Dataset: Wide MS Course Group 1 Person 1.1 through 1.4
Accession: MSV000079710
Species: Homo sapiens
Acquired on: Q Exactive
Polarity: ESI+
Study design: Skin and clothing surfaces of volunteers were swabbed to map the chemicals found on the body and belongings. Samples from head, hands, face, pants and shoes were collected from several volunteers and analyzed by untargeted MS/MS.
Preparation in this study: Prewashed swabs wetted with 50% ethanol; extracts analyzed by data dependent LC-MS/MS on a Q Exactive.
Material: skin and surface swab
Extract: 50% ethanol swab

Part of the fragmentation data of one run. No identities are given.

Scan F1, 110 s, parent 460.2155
202.1074 (1000), 260.1127 (703), 460.2162 (637), 123.1183 (333), 203.0572 (110), 145.0508 (100), 203.1132 (80), 261.1208 (66), 81.0709 (65), 88.0048 (53), 262.1307 (51)

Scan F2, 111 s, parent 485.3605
102.0917 (1000), 485.3594 (811), 184.1725 (160), 302.2015 (143), 123.1183 (110), 128.1081 (61), 103.0962 (47), 84.0820 (35), 167.8503 (33), 134.9326 (28), 89.9916 (26), 95.1031 (25), 103.1166 (25)

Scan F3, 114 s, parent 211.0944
130.1227 (1000), 123.0433 (212), 149.0617 (189), 105.0339 (117), 211.0942 (82), 200.9184 (35), 84.0814 (33), 109.0663 (28), 192.1047 (24), 99.0456 (23), 150.0648 (21), 153.0930 (20)

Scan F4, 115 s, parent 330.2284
330.2272 (1000), 230.1385 (823), 149.0597 (390), 190.1101 (183), 173.0809 (176), 231.1426 (145), 207.1271 (85), 124.0884 (81), 165.1159 (80), 85.0661 (68), 123.1185 (58), 129.0559 (57), 105.0349 (51), 102.0925 (32), 84.0818 (30), 101.0244 (27), 99.0453 (27), 144.0667 (21), 184.1716 (19), 130.1239 (19), 116.0720 (17)

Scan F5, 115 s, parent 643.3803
643.3797 (1000), 102.0917 (929), 260.1169 (788), 184.1722 (606), 84.0822 (430), 123.1185 (345), 627.3962 (306), 342.1965 (300), 202.1104 (240), 385.2754 (208), 185.1760 (86), 244.1210 (82), 285.1850 (80), 203.0572 (73), 262.1304 (69), 245.1502 (68), 261.1200 (61), 138.0570 (60), 92.9113 (60), 191.8254 (54), 81.0710 (52)

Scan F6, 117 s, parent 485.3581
102.0917 (1000), 485.3586 (932), 302.1987 (89), 103.0954 (74), 184.1711 (66), 123.1185 (62), 479.2090 (54), 100.0771 (51), 157.9479 (42), 306.8182 (41)

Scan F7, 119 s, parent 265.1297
220.0734 (1000), 159.0572 (494), 222.0701 (354), 209.0815 (330), 105.0715 (257), 141.0483 (176), 179.1068 (153), 221.0804 (143), 220.9088 (127), 161.0559 (107), 81.0710 (52), 123.0817 (41), 95.0863 (40), 223.1437 (40), 99.0451 (36), 247.1328 (35), 231.1399 (33), 89.0608 (31), 175.8161 (31), 95.0503 (30), 121.0658 (29), 191.1090 (28), 219.8517 (28)

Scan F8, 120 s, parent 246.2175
124.0870 (1000), 184.1331 (841), 156.1404 (517), 185.1363 (139), 201.1631 (54), 125.0920 (49), 157.1436 (48), 148.0883 (28)

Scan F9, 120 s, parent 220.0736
105.0714 (1000), 159.0570 (827), 141.0483 (447), 220.0735 (409), 90.9771 (367), 81.0706 (197), 123.1185 (133), 81.0349 (123), 100.0771 (107), 178.1246 (103), 161.0565 (101), 106.0749 (98), 102.0927 (85), 80.0272 (58), 123.0817 (55), 192.0796 (55), 95.0868 (53), 143.0451 (48), 160.0622 (43), 142.0515 (41), 175.0297 (36), 194.0779 (36), 163.0768 (35), 119.0504 (35), 93.0712 (33), 205.1595 (32), 196.9416 (29), 198.0027 (27), 106.0684 (27), 161.0989 (26), 193.0411 (26), 76.9799 (24), 87.0453 (24), 88.0009 (24)

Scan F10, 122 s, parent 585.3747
102.0918 (1000), 585.3747 (959), 202.1078 (398), 123.1186 (241), 284.1903 (171), 84.0823 (156), 385.2777 (80), 103.0961 (64), 128.1087 (64), 184.1713 (62), 145.0506 (48), 276.8639 (44), 150.1824 (40), 211.7845 (37)

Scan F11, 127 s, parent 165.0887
84.9602 (1000), 102.9706 (208), 165.0892 (109), 141.9806 (104), 120.9809 (82), 142.9686 (59), 143.9967 (58), 124.0870 (38), 118.9633 (36), 125.9864 (33), 123.0807 (28), 107.0869 (25), 148.0886 (24), 107.0506 (21), 105.0349 (20)

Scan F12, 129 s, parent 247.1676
124.0871 (1000), 203.0622 (298), 221.0701 (118), 185.0486 (75), 125.0922 (55), 84.9610 (45), 247.1706 (23), 123.0817 (20)

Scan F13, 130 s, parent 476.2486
216.1263 (1000), 476.2493 (795), 262.1284 (648), 123.1185 (418), 244.1218 (398), 159.0673 (266), 102.0927 (228), 81.0710 (174), 187.0618 (151), 217.1287 (90), 123.1095 (83), 99.0448 (74), 115.0400 (69), 84.0820 (62), 176.0935 (52), 204.0879 (49), 353.6786 (45), 263.1356 (45), 428.3937 (42), 358.6651 (42), 250.0421 (40), 150.0718 (36), 81.0226 (33)

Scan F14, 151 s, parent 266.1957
123.0820 (1000), 209.1189 (557), 99.0451 (384), 95.0867 (356), 220.9086 (346), 192.9129 (334), 81.0710 (328), 109.0662 (307), 249.1502 (300), 197.0170 (276), 105.0711 (258), 231.1403 (258), 101.0607 (245), 161.1974 (238)

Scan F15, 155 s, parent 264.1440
207.1029 (1000), 205.0863 (149), 97.0668 (141), 123.0428 (140)

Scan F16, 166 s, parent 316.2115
138.0913 (1000), 139.0948 (464), 150.0631 (381), 149.0599 (374), 102.0928 (170), 156.1036 (62), 99.0452 (60), 123.1182 (58), 179.1087 (52), 133.0651 (47), 95.0867 (45), 255.1604 (42), 105.0343 (41), 131.0713 (37), 224.9218 (36), 137.0967 (36), 102.0862 (36), 102.9855 (32), 109.0254 (26)

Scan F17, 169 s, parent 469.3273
469.3273 (1000), 369.2377 (567), 123.1186 (324), 370.2472 (225), 202.1106 (190), 168.1405 (136), 428.0593 (49), 118.0474 (40), 289.7628 (35)

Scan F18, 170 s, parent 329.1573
207.1268 (1000), 124.0885 (919), 123.1186 (864), 202.1100 (783), 165.1157 (755), 183.0660 (626), 255.1241 (625), 267.1631 (282), 197.0806 (276), 81.0713 (249), 98.9852 (235), 102.0922 (211), 145.0507 (198), 243.1488 (196), 216.1252 (194), 263.0839 (193), 137.0602 (185), 181.0863 (183), 99.0452 (178), 248.2169 (176), 124.1211 (173), 165.0545 (172), 204.9802 (151)

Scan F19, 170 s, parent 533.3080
102.0917 (1000), 533.3050 (384), 123.1185 (114), 103.0962 (34), 466.4497 (29), 437.1136 (29), 184.1712 (29), 84.0820 (27), 81.0706 (26), 362.8721 (24), 210.1506 (24)

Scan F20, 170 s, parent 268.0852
245.0695 (1000), 263.0803 (484), 227.0588 (392), 138.0914 (167), 246.0771 (121), 264.0869 (72), 209.0509 (63), 171.0341 (49), 245.0462 (47), 228.0651 (38), 125.0977 (31), 121.1025 (27), 109.0662 (27), 105.0350 (26), 125.0606 (26), 99.0452 (25), 189.0457 (25), 81.0711 (22), 109.1024 (21)

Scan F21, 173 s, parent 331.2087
331.2089 (1000), 149.0597 (219), 123.1185 (33), 150.0648 (27), 202.1104 (25), 105.0346 (15), 143.0956 (15), 124.0883 (10), 123.0816 (9), 89.0610 (9), 115.9599 (7), 99.0449 (7), 110.1057 (6)

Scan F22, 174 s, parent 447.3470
258.1016 (1000), 285.1118 (857), 267.1009 (638), 138.1287 (125), 276.1160 (104), 240.0924 (59), 220.0222 (58), 102.0928 (57)

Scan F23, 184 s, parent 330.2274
149.0597 (1000), 142.1244 (188), 207.1270 (187), 124.0883 (164), 105.0346 (77), 165.0904 (65), 330.2303 (60), 138.0928 (60), 165.1153 (55), 113.0612 (44), 123.0814 (44), 249.1506 (44), 137.0617 (42), 97.0665 (41), 113.8549 (40), 315.2527 (40), 308.9033 (36), 100.0770 (34), 95.0680 (34)

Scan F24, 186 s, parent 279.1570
221.1150 (1000), 149.0234 (780), 129.0555 (165), 222.1209 (112), 200.9203 (84), 133.0657 (83), 107.0869 (81), 83.0505 (81), 256.9099 (78), 234.0923 (75), 274.9190 (72), 135.0824 (69), 123.1188 (64), 216.9531 (58), 234.9651 (55), 111.0457 (52), 186.8806 (49), 84.9611 (49), 176.1153 (48), 81.0712 (48), 127.0773 (47), 87.0452 (45), 80.9495 (44)

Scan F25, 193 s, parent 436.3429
149.0233 (1000), 89.0608 (144), 150.0281 (129), 167.0352 (73), 202.1110 (63), 133.0874 (55), 308.1388 (49), 143.0956 (48), 335.0532 (45), 123.1177 (38), 75.0869 (38), 103.0768 (37)

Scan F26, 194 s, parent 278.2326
149.0234 (1000), 233.1770 (101), 157.1238 (97), 221.1169 (89), 183.1040 (88), 99.0452 (88), 213.9254 (79), 200.9215 (79), 228.9156 (77), 99.0816 (68), 167.0345 (64), 81.0710 (57), 107.0866 (53), 134.9992 (52), 224.8035 (52), 256.9122 (51), 166.1386 (50), 133.0654 (48), 106.1029 (46), 113.0626 (44)

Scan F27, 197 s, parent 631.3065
260.1126 (1000), 631.3071 (462), 123.1170 (389), 373.1964 (368), 202.1104 (366), 125.0977 (245), 203.0578 (174), 81.0712 (128), 84.0820 (126), 374.2004 (85), 261.1198 (71), 326.2001 (65), 102.0928 (57), 107.0869 (52), 99.0454 (45), 145.0505 (41), 168.8260 (37), 437.0370 (36), 83.0504 (34), 493.8317 (34), 230.7631 (33), 113.0205 (33), 284.1921 (31)

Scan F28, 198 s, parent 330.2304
149.0597 (1000), 207.1274 (205), 123.1181 (179), 124.0885 (162), 165.1143 (103), 308.9024 (67), 123.0815 (57), 105.0345 (56), 97.0661 (48), 81.0712 (45), 113.0605 (45), 143.1463 (44), 267.1609 (44), 99.0451 (42), 95.0871 (40), 145.0316 (39), 142.1242 (39), 89.1049 (34)

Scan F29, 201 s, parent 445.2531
445.2537 (1000), 125.0963 (793), 133.0651 (349), 107.0870 (293), 274.1695 (259), 156.1406 (252), 149.0615 (196), 398.2585 (190), 100.0768 (163), 123.1185 (88), 202.1105 (80), 126.1016 (50), 279.1122 (50), 214.0354 (47)

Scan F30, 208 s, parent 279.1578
275.0802 (1000), 149.0235 (751), 279.1612 (684), 257.0696 (411), 231.0903 (362), 221.1182 (215), 103.0080 (207), 213.0824 (172), 249.1035 (90), 84.9610 (82), 135.0825 (69), 261.1501 (65), 145.1025 (57), 123.0811 (57), 203.1076 (52), 92.9847 (48), 150.0279 (48), 211.0757 (45), 160.8683 (44), 87.0306 (42)
